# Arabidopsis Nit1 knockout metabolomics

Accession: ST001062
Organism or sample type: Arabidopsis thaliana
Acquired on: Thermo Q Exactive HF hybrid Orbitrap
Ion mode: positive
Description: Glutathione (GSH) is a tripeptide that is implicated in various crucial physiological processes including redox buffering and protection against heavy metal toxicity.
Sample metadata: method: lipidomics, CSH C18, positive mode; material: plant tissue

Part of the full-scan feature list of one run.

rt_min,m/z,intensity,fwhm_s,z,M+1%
2.00,303.232,1.4e6,3,1,19
2.01,348.290,9.0e5,3,1,21
2.01,786.493,8.0e5,3,1,49
2.01,639.404,5.9e5,7,-,-
2.01,320.259,5.3e5,3,1,20
2.03,617.421,1.6e6,15,1,45
2.04,756.445,8.0e5,3,1,42
2.04,377.266,7.1e5,3,1,24
2.05,259.206,4.7e6,3,1,20
2.06,678.472,5.8e5,3,1,44
2.06,797.446,4.9e5,4,1,53
2.08,704.487,3.8e6,5,1,41
2.08,502.317,8.8e5,3,1,40
2.08,530.348,1.7e6,3,1,37
2.08,485.290,9.8e5,3,1,36
2.10,825.477,5.3e5,3,1,42
2.11,623.408,3.9e6,7,1,42
2.11,305.248,6.3e5,3,1,26
2.11,300.290,5.7e5,3,1,18
2.12,255.232,1.2e6,3,1,18
2.12,524.372,1.0e6,4,1,30
2.12,379.238,9.6e5,3,1,25
2.13,407.270,5.4e5,3,1,35
2.14,163.133,1.4e6,16,-,-
2.14,646.484,4.6e5,4,1,43
2.15,360.363,5.0e6,2,1,26
2.15,393.241,4.8e5,2,-,-
2.15,372.311,1.7e6,3,1,23
2.15,355.285,7.1e5,3,1,25
2.16,662.440,4.7e6,3,1,40
2.16,684.422,1.4e6,3,1,39
2.16,706.404,6.4e5,3,1,44
2.18,283.206,4.7e5,3,2,47
2.19,600.418,5.0e6,6,-,-
2.19,565.405,3.7e6,4,1,42
2.19,181.122,1.5e6,4,1,17
2.19,801.477,6.5e5,7,1,45
2.21,507.272,1.2e6,3,-,-
2.21,485.290,9.0e5,3,1,31
2.21,530.348,6.1e5,3,1,27
2.22,720.482,2.2e6,4,1,39
2.25,581.399,4.9e5,4,1,47
2.26,650.440,5.5e5,6,1,38
2.28,646.484,7.3e5,3,1,51
2.28,260.238,6.7e5,2,1,20
2.28,482.406,6.0e5,3,1,29
2.29,623.408,5.2e6,2,1,46
2.29,600.418,5.1e6,4,-,-
2.29,181.122,3.1e6,3,1,10
2.29,801.477,2.5e6,2,1,44
2.29,438.379,9.4e5,3,1,21
2.29,427.303,6.9e5,3,1,25
2.29,394.353,7.6e5,3,1,22
2.31,141.001,3.5e6,21,1,7
2.31,163.133,1.5e6,9,-,-
2.31,214.102,1.0e6,23,-,-
2.31,159.030,7.0e5,12,1,5
2.31,350.327,6.4e5,3,1,19
2.32,678.435,1.7e6,3,1,31
2.32,387.280,6.5e5,3,1,30
2.32,485.290,6.3e5,4,1,34
2.32,530.348,5.1e5,3,1,32
2.32,700.417,5.0e5,3,1,40
2.32,420.332,2.1e6,3,1,22
2.32,814.524,9.6e5,5,1,52
2.32,507.272,7.0e5,5,1,31
2.38,312.363,4.2e6,3,1,23
2.38,702.472,6.2e5,7,-,-
2.38,827.492,5.1e5,2,1,43
2.39,563.266,9.4e5,4,1,42
2.39,799.462,8.7e5,3,1,43
2.39,424.264,1.5e6,3,1,35
2.39,681.367,6.6e5,3,1,42
2.40,181.122,4.0e6,3,1,10
2.40,283.206,1.1e6,2,2,37
2.40,150.353,5.8e5,4,-,-
2.41,270.316,3.7e6,3,1,19
2.41,599.410,2.0e6,5,-,-
2.41,772.477,1.9e6,3,1,45
2.41,794.460,6.9e5,2,1,35
2.41,923.617,6.1e5,3,2,145
2.41,335.222,5.0e5,6,1,26
2.41,360.348,4.7e5,3,1,32
2.42,801.476,3.0e6,2,1,52
2.42,822.490,2.1e6,3,1,45
2.42,796.522,5.7e5,3,1,50
2.45,415.300,2.8e6,3,1,34
2.45,163.133,1.5e6,8,-,-
2.45,433.311,7.0e5,3,1,35
2.45,1063.845,4.9e5,10,-,-
2.46,141.001,3.1e6,11,-,-
2.46,313.274,5.4e5,3,1,29
2.48,680.487,2.4e6,3,1,41
2.48,430.390,5.6e5,3,1,35
2.50,282.279,6.0e5,3,1,19
2.51,659.288,2.0e6,2,1,38
2.51,724.411,1.9e6,2,1,41
2.51,1064.346,6.2e5,11,1,12
2.51,738.427,5.9e5,2,1,31
2.52,758.461,2.5e6,3,1,48
2.52,354.337,2.4e6,3,1,25
2.52,399.395,9.1e5,3,1,28
2.52,1064.096,5.6e5,24,-,-
2.52,565.405,1.4e6,3,1,45
2.54,848.506,6.0e5,4,1,57
2.55,301.141,2.2e6,10,-,-
2.55,270.280,5.4e5,3,-,-
2.55,131.163,5.3e5,81,-,-
2.55,234.222,4.8e5,3,-,-
2.57,376.319,1.1e6,3,1,17
2.57,421.254,8.7e5,5,1,25
2.57,336.326,6.4e5,3,1,27
2.57,415.237,5.3e5,6,1,24
2.57,483.225,4.9e5,5,-,-
2.58,369.241,4.7e5,4,1,24
2.59,214.101,9.7e5,9,-,-
2.59,745.515,8.0e5,3,1,53
2.59,802.524,5.4e5,3,1,47
2.59,313.274,2.7e6,3,1,17
2.59,683.545,2.4e6,3,1,42
2.60,593.277,1.1e6,3,1,36
2.61,660.422,2.6e6,3,1,33
2.61,682.404,7.6e5,4,1,33
2.61,768.481,6.9e5,3,1,32
2.61,140.068,5.1e5,4,-,-
2.62,679.419,4.4e6,3,1,38
2.62,674.464,2.6e6,3,1,41
2.62,695.393,9.1e5,2,1,36
2.63,600.418,4.8e6,3,-,-
2.63,801.477,1.4e6,3,1,47
2.63,799.461,1.2e6,3,1,45
2.63,150.354,1.1e6,3,-,-
2.63,285.222,8.7e5,3,1,19
2.63,150.357,7.7e5,3,-,-
2.63,639.404,6.9e5,12,1,41
2.63,624.411,6.9e5,4,1,19
2.63,702.497,4.9e5,2,1,46
2.63,150.604,4.7e5,3,-,-
2.64,806.459,1.7e6,3,1,48
2.64,828.440,8.8e5,3,1,35
2.65,696.482,1.1e6,3,1,43
2.66,131.163,6.1e5,10,-,-
2.68,216.095,8.6e5,101,-,-
2.69,778.511,3.6e6,3,1,48
2.69,599.432,1.4e6,3,-,-
2.69,581.421,1.2e6,3,1,39
2.69,761.484,1.0e6,3,1,49
2.69,806.542,6.3e5,3,1,47
2.70,325.221,6.5e5,31,1,14
2.70,457.329,5.6e5,3,1,26
2.71,282.222,1.9e6,2,1,25
2.71,419.277,5.2e5,3,1,27
2.71,214.074,5.1e5,51,-,-
2.71,414.322,4.8e5,3,-,-
2.74,214.102,1.0e6,17,-,-
2.74,520.283,5.6e5,3,1,35
2.75,654.435,5.2e6,2,1,34
2.75,676.417,1.6e6,3,1,36
2.75,698.399,8.3e5,2,1,30
2.75,790.524,7.6e5,3,1,57
2.75,408.369,5.9e5,2,1,7
2.75,131.163,5.7e5,2,-,-
2.75,664.456,4.9e5,3,1,43
2.75,666.435,4.8e5,3,1,42
2.76,302.145,5.4e5,18,1,8
2.77,600.417,4.0e6,8,-,-
2.77,623.408,3.8e6,4,1,41
2.77,379.282,1.6e6,3,1,21
2.77,565.405,1.1e6,5,1,39
2.77,646.484,1.1e6,4,1,41
2.77,786.486,7.7e5,2,1,24
2.78,973.550,5.5e5,3,1,57
2.81,783.466,2.3e6,3,1,51
2.81,778.511,8.9e5,3,1,47
2.82,599.410,5.2e6,2,-,-
2.83,270.243,4.0e6,2,1,18
2.83,748.477,2.8e6,3,1,46
2.83,208.170,1.1e6,2,1,11
2.83,473.432,1.0e6,2,1,31
2.83,227.212,1.0e6,2,-,-
2.83,770.459,8.6e5,3,1,54
2.83,430.364,8.5e5,3,1,34
2.83,211.170,5.8e5,2,-,-
2.83,250.178,5.3e5,3,-,-
2.83,193.159,5.1e5,2,1,16
2.84,244.191,1.6e6,2,1,14
2.84,209.154,8.1e5,3,-,-
2.87,379.282,4.0e6,3,1,23
2.87,567.421,8.6e5,3,1,51
2.87,565.404,5.0e5,3,-,-
2.87,163.133,1.5e6,22,-,-
2.87,214.080,1.2e6,31,-,-
2.88,776.508,1.2e6,2,1,48
2.88,374.327,9.4e5,3,1,16
2.88,150.354,6.6e5,3,-,-
2.88,357.300,6.1e5,4,1,31
2.88,799.461,5.7e5,3,1,50
2.89,824.546,1.5e6,4,1,49
2.90,583.437,3.0e6,4,-,-
2.90,636.424,9.2e5,4,1,39
2.90,746.493,8.5e5,5,-,-
2.92,646.484,5.2e5,3,1,46
2.93,801.478,4.4e6,3,1,52
2.93,324.217,3.4e6,31,-,-
2.93,780.527,2.8e6,5,1,50
2.93,796.521,2.7e6,4,1,55
2.93,745.490,1.8e6,5,-,-
2.93,584.441,1.3e6,4,1,20
2.93,829.508,8.7e5,3,1,58
2.93,760.477,8.5e5,2,-,-
2.93,808.558,6.9e5,4,1,42
2.93,242.121,5.1e5,122,-,-
2.94,802.524,2.2e6,3,1,54
2.94,163.133,1.4e6,2,-,-
2.94,757.466,1.3e6,2,1,47
2.95,326.306,5.8e5,2,-,-
2.96,141.001,3.4e6,10,-,-
2.96,461.364,6.2e5,3,2,50
2.96,778.511,3.6e6,3,1,47
2.96,283.263,2.3e6,2,1,16
2.96,850.521,1.9e6,2,1,44
2.96,794.534,1.7e6,6,1,59
2.96,599.433,8.5e5,3,-,-
2.96,761.484,7.2e5,5,-,-
2.96,734.462,5.8e5,3,1,41
2.96,300.290,5.5e5,2,-,-
2.97,181.122,1.1e6,3,-,-
2.97,150.353,9.9e5,2,-,-
2.97,430.364,8.3e5,2,1,32
2.97,581.421,8.0e5,2,1,38
2.97,227.212,7.3e5,3,-,-
2.97,150.357,6.9e5,2,-,-
2.97,491.352,5.4e5,2,1,35
2.97,175.148,4.7e5,3,-,-
2.98,270.243,4.0e6,2,1,18
2.98,473.432,9.7e5,2,1,34
2.98,193.159,7.9e5,3,1,21
2.98,209.154,7.7e5,2,-,-
2.98,211.170,7.5e5,2,-,-
2.98,208.170,7.5e5,3,-,-
2.99,408.309,4.8e6,2,1,24
2.99,583.437,2.4e6,3,-,-
2.99,1154.004,3.1e6,2,3,216
2.99,975.566,1.7e6,6,1,59
2.99,986.606,9.3e5,4,-,-
2.99,970.610,8.7e5,5,1,53
2.99,611.467,7.8e5,4,1,46
2.99,827.493,4.9e5,3,-,-
3.00,466.374,5.4e5,2,-,-
3.01,345.300,4.5e6,2,1,22
3.01,362.327,3.8e6,2,1,20
3.01,796.520,1.9e6,4,1,54
3.01,802.482,1.2e6,4,-,-
3.01,214.101,1.1e6,22,-,-
3.01,327.290,1.0e6,2,1,30
3.01,711.576,9.7e5,2,-,-
3.01,435.270,8.7e5,3,1,23
3.02,991.562,1.0e6,4,1,63
3.02,792.519,8.8e5,3,1,50
3.02,284.295,8.0e5,2,1,14
3.02,696.527,6.2e5,2,-,-
3.02,987.610,5.2e5,3,1,32
3.03,810.531,1.3e6,5,1,52
3.03,829.507,9.5e5,3,1,67
3.03,550.359,6.9e5,6,1,41
3.03,544.364,6.9e5,2,-,-
3.03,845.504,5.3e5,2,1,35
3.03,815.493,2.2e6,2,1,46
3.03,830.456,1.4e6,3,1,57
3.04,973.551,1.4e6,3,1,56
3.04,968.595,5.4e5,3,1,69
3.04,736.477,5.0e5,2,1,47
3.05,427.781,6.7e5,3,2,51
3.05,214.074,5.8e5,5,-,-
3.06,1059.335,5.4e5,2,-,-
3.07,796.551,1.3e6,2,1,47
3.07,181.122,1.1e6,3,-,-
3.07,918.662,7.5e5,2,2,125
3.07,150.354,6.4e5,3,-,-
3.08,467.280,7.0e5,2,1,29
3.08,311.237,4.8e6,2,1,24
3.08,1082.573,1.1e6,3,3,167
3.08,1084.231,8.8e5,3,3,149
3.08,768.518,5.7e5,2,1,50
3.09,780.527,3.3e6,2,1,47
3.09,490.385,1.3e6,2,2,56
3.09,962.737,5.0e5,3,1,65
3.10,450.379,1.7e6,3,1,25
3.10,854.555,9.4e5,4,1,49
3.10,422.384,5.6e5,2,-,-
3.10,607.292,5.6e5,2,-,-
3.11,455.335,5.2e6,3,1,28
3.11,379.264,3.1e6,2,1,30
3.11,599.410,2.6e6,2,-,-
3.11,363.269,9.7e5,2,1,35
3.11,415.342,6.8e5,2,-,-
3.11,557.414,6.2e5,2,2,50
3.11,433.353,5.1e5,3,-,-
3.11,741.471,7.0e5,4,1,57
3.11,827.492,6.0e5,7,1,39
3.11,378.358,4.7e5,3,-,-
3.12,301.141,3.0e6,9,1,17
3.12,815.494,6.5e5,2,1,59
3.12,567.583,6.4e5,2,-,-
3.12,535.401,4.8e5,2,2,69
3.12,437.343,4.7e5,2,-,-
3.13,440.789,6.1e5,3,2,61
3.13,757.466,1.0e6,3,-,-
3.13,846.566,5.3e5,3,1,56
3.14,567.420,3.0e6,2,1,38
3.14,623.408,2.5e6,9,1,52
3.14,479.252,2.1e6,3,1,29
3.14,489.281,2.0e6,3,1,21
3.14,1059.846,1.4e6,3,2,87
3.14,1060.096,1.3e6,7,2,71
3.14,788.544,8.6e5,2,1,19
3.14,441.394,8.4e5,2,-,-
3.14,420.369,7.2e5,4,-,-
3.14,814.559,7.0e5,2,1,45
3.14,403.342,6.9e5,3,1,17
3.14,483.263,6.2e5,3,-,-
3.14,636.448,5.5e5,2,-,-
3.15,806.542,3.6e6,2,1,45
3.15,754.466,1.7e6,2,1,55
3.15,627.463,1.4e6,2,1,41
3.15,770.533,8.2e5,2,1,57
3.15,609.452,7.9e5,2,-,-
3.15,789.513,6.8e5,2,-,-
3.15,405.319,6.7e5,2,-,-
3.15,265.253,5.0e5,3,-,-
3.16,708.518,6.2e5,2,1,46
3.16,778.510,4.5e6,2,1,50
3.16,444.369,3.9e6,4,1,32
3.16,599.433,8.2e5,2,-,-
3.16,761.484,6.7e5,2,1,51
3.17,826.560,4.9e6,2,1,52
3.17,819.597,3.9e6,3,1,58
3.17,437.267,3.4e6,4,1,30
3.17,1148.672,3.1e6,2,3,158
3.17,485.361,1.1e6,2,-,-
3.17,140.068,5.6e5,4,-,-
3.19,567.442,6.4e5,2,-,-
3.19,1020.778,4.8e5,2,1,62
3.19,852.576,2.5e6,2,1,48
3.19,519.406,2.2e6,3,2,55
3.19,826.521,1.8e6,2,1,35
3.19,428.789,9.8e5,4,2,54
3.19,844.497,8.9e5,2,1,43
3.19,849.454,6.3e5,2,1,46
3.19,478.390,6.2e5,9,-,-
3.20,787.497,4.7e6,3,1,45
3.20,822.565,3.0e6,3,1,57
3.20,359.316,1.1e6,2,-,-
3.20,803.493,9.7e5,2,-,-
3.20,782.538,7.3e5,4,-,-
3.20,420.792,7.2e5,4,-,-
3.20,838.562,6.2e5,3,1,57
3.20,281.165,5.2e5,18,-,-
3.20,341.305,5.1e5,2,-,-
3.20,585.453,5.0e5,3,-,-
3.20,896.563,4.7e5,3,1,44
3.21,600.417,4.8e6,5,-,-
3.21,828.494,4.1e6,2,1,51
3.21,919.164,3.8e6,2,2,69
3.21,599.410,1.9e6,3,-,-
3.21,150.354,1.2e6,2,-,-
3.21,833.450,1.1e6,2,-,-
3.21,523.361,8.7e5,2,1,40
3.21,150.357,8.2e5,2,-,-
3.21,855.431,7.3e5,2,-,-
3.21,491.353,6.9e5,2,1,50
3.21,518.406,6.6e5,2,-,-
3.21,206.090,6.5e5,20,-,-
3.21,843.524,6.4e5,2,-,-
3.21,407.368,5.9e5,3,1,34
3.21,150.604,5.1e5,2,-,-
3.21,509.364,4.6e5,2,-,-
3.21,310.311,2.7e6,3,1,22
3.21,784.513,5.4e5,2,-,-
3.22,666.471,2.2e6,3,1,36
3.22,688.454,5.9e5,2,1,39
3.23,301.141,1.8e6,4,1,19
3.23,722.477,1.1e6,2,1,38
3.23,441.797,1.0e6,3,2,56
3.23,818.531,6.5e5,4,1,53
3.23,973.550,5.1e5,3,-,-
3.24,830.555,1.9e6,3,1,44
3.24,413.267,1.2e6,5,1,29
3.24,410.778,1.1e6,5,2,63
3.24,436.342,1.1e6,5,1,29
3.24,975.566,1.1e6,2,1,60
3.24,433.799,8.1e5,3,2,56
3.24,922.578,5.8e5,3,1,51
3.24,565.404,5.8e5,4,-,-
3.24,181.122,1.8e6,4,-,-
3.24,806.457,1.2e6,2,1,46
3.25,783.466,3.5e6,2,-,-
3.25,812.545,3.1e6,5,1,34
3.25,1071.569,2.8e6,2,3,215
3.25,819.443,2.2e6,2,1,41
